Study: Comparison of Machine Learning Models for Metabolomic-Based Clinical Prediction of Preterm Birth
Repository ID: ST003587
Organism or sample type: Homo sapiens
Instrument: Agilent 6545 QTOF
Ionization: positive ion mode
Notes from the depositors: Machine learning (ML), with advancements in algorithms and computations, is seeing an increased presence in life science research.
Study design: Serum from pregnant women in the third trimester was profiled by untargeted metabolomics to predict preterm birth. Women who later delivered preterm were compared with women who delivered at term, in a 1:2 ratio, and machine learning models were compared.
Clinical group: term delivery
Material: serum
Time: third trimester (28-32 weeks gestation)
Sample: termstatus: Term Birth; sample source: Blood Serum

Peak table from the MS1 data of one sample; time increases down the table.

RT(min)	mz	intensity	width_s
2.04	217.154	3.3e3	12
2.04	88.075	6.1e2	8
2.07	120.081	7.8e2	7
2.08	321.141	8.8e2	11
2.10	144.048	3.1e3	4
2.11	170.154	1.0e3	6
2.11	130.086	8.5e2	7
2.13	118.047	1.0e3	5
2.13	189.043	1.7e3	5
2.13	127.073	1.1e3	8
2.13	166.048	6.2e2	14
2.14	294.154	1.6e3	6
2.15	281.090	6.5e2	5
2.15	122.096	1.3e3	11
2.17	242.100	8.0e2	8
2.18	187.094	3.1e3	6
2.19	101.060	8.8e2	6
2.20	132.053	6.7e2	7
2.21	186.074	7.9e2	7
2.21	227.052	7.2e2	6
2.21	99.044	9.5e2	7
2.21	218.138	5.7e2	11
2.22	124.028	1.3e3	8
2.22	247.049	1.2e3	7
2.22	240.084	9.6e2	8
2.22	155.001	8.0e2	7
2.22	172.076	7.7e2	8
2.23	167.056	1.3e3	7
2.23	139.036	1.0e3	8
2.24	162.091	2.0e3	7
2.24	267.133	1.7e3	7
2.24	98.518	8.9e2	7
2.24	99.003	9.6e2	41
2.25	160.076	5.9e2	8
2.25	157.047	2.4e3	6
2.26	320.095	1.0e3	8
2.26	228.066	5.8e2	9
2.29	204.123	1.4e3	7
2.32	213.073	4.6e3	9
2.32	247.129	1.5e3	9
